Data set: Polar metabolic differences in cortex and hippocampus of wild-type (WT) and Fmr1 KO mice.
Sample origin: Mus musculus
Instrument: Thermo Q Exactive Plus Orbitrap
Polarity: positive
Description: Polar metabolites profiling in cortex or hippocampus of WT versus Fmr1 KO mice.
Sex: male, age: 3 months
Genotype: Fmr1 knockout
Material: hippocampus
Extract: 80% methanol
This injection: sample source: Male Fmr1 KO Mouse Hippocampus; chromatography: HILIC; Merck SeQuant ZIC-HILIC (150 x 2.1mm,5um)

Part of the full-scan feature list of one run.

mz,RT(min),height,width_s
932.828,15.36,8.1e4,9
160.076,15.36,4.5e4,12
161.132,15.39,3.6e4,18
242.175,15.39,3.4e4,15
154.086,15.39,3.0e4,10
118.090,15.41,5.1e4,19
212.106,15.41,4.9e4,50
122.071,15.41,4.2e4,64
112.076,15.41,3.6e4,16
212.087,15.44,3.9e4,20
98.060,15.44,3.7e4,23
202.217,15.46,4.4e4,47
107.086,15.49,4.7e4,67
136.112,15.49,4.2e4,42
98.072,15.51,3.9e4,12
126.091,15.56,3.6e4,31
99.056,15.56,3.6e4,12
215.223,15.58,3.8e4,18
118.091,15.61,5.2e4,35
101.108,15.61,4.6e4,34
198.185,15.61,4.2e4,72
159.075,15.63,5.7e4,54
149.096,15.63,4.0e4,13
215.154,15.66,5.0e5,10
243.185,15.66,7.7e4,26
172.112,15.66,6.5e4,77
152.057,15.66,3.6e4,13
157.134,15.68,4.6e4,37
192.138,15.68,3.6e4,10
840.298,15.73,6.3e4,18
933.774,15.75,2.4e5,12
884.788,15.75,1.4e5,7
164.128,15.75,4.7e4,57
988.760,15.78,1.7e5,10
148.060,15.78,3.7e4,22
226.180,15.78,3.5e4,13
988.818,15.80,9.2e4,26
840.496,15.80,6.6e4,19
89.108,15.80,4.5e4,23
988.642,15.83,2.2e5,22
222.112,15.83,4.4e4,37
988.997,15.85,6.3e4,12
118.091,15.85,4.7e4,25
180.138,15.85,4.4e4,15
180.067,15.88,3.4e4,34
988.937,15.90,7.3e4,18
271.226,15.90,4.2e4,20
203.052,15.90,3.8e4,50
884.733,15.93,1.2e5,10
99.092,15.93,3.7e4,12
884.574,15.95,1.3e5,12
118.083,15.95,5.7e4,22
215.223,15.95,4.6e4,15
126.055,15.95,4.3e4,86
934.053,15.97,1.0e5,32
212.087,15.97,5.4e4,35
126.091,15.97,4.1e4,10
144.066,15.97,3.5e4,12
180.102,15.97,3.3e4,26
192.138,16.00,4.0e4,16
161.132,16.00,3.7e4,16
420.331,16.00,3.5e4,20
129.070,16.00,3.5e4,20
256.983,16.00,3.2e4,19
258.243,16.05,3.4e4,28
136.087,16.05,3.4e4,15
155.982,16.10,4.1e4,29
150.091,16.10,3.4e4,12
74.099,16.12,7.1e4,28
884.420,16.12,4.8e4,16
212.105,16.12,4.5e4,13
186.185,16.12,4.3e4,77
536.165,16.12,3.8e4,10
98.060,16.12,3.5e4,18
884.524,16.14,6.5e4,20
92.058,16.14,3.8e4,20
389.345,16.14,3.3e4,19
106.087,16.17,4.4e4,23
140.011,16.17,3.8e4,23
146.154,16.17,3.3e4,10
884.839,16.19,6.7e4,20
202.107,16.19,3.6e4,22
115.964,16.19,3.4e4,16
934.107,16.22,5.8e4,6
311.945,16.22,4.8e4,31
212.105,16.29,4.4e4,13
140.107,16.29,3.3e4,20
161.132,16.31,4.2e4,10
169.086,16.31,4.0e4,20
157.134,16.34,3.5e4,15
